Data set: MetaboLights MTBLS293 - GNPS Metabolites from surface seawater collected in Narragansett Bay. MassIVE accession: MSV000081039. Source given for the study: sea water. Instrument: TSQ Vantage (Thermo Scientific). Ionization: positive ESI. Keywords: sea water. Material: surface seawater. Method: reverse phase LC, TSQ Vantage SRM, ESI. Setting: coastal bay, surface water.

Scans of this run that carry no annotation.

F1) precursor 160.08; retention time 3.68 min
strong (>30%): 114.0321 141.9991
medium (5-30%): 75.0482 84.0360 84.9138 97.9343 101.0301 109.0116 116.9174 118.8993 138.9871 143.0699
weak (<5%): 59.0506 71.9635

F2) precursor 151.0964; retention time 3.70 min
strong (>30%): 88.8935 132.9677
medium (5-30%): 106.9455 109.9344 130.1034 139.0126

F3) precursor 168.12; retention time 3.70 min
strong (>30%): 149.9023 150.9657
medium (5-30%): 111.0517 112.0406 125.8365 126.8639

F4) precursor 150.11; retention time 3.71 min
strong (>30%): 131.9586 132.9577
medium (5-30%): 87.9527 103.8659 105.9782
weak (<5%): 122.0081

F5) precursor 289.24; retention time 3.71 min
strong (>30%): 171.2164 243.0046 247.8408 268.0227 270.9202
medium (5-30%): 112.8866 153.0612 174.8330 187.1579 187.9446 195.0831 200.1195 209.1286 211.0288 213.0368 215.1686 216.8820 224.2318 231.1423 243.9846 252.8590
weak (<5%): 212.1381

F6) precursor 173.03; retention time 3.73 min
strong (>30%): 131.8925
medium (5-30%): 88.9125 126.9748 155.0054

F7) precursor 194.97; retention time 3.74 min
strong (>30%): 153.8995
medium (5-30%): 88.9026 133.0358 134.9397 137.9982 152.8223 166.0576 177.0431
weak (<5%): 136.0102 149.0977

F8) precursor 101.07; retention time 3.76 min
strong (>30%): 58.9467 82.8792
medium (5-30%): 54.9698 56.0673 72.0898 72.8975 83.8725

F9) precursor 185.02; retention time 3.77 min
strong (>30%): 140.9588 143.8542 166.9791
medium (5-30%): 139.0096 157.1672 167.9982

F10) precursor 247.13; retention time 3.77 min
strong (>30%): 201.0441 229.0363
medium (5-30%): 183.0863 210.8549 212.1339 230.1049
weak (<5%): 132.0998 187.1692

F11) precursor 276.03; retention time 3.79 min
strong (>30%): 229.9404 234.9559 239.9980 258.1626
medium (5-30%): 168.1445 172.9978 174.9844 177.0716 186.1273 187.8941 197.1784 203.1884 206.2241 230.8656 232.1190 232.9826 249.0615 253.0323 257.1004 259.2172
weak (<5%): 163.0529 195.0459

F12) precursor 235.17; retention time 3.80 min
strong (>30%): 179.0811 193.9232
medium (5-30%): 189.0439 193.0583 206.9842 217.0115 218.0074
weak (<5%): 211.9423
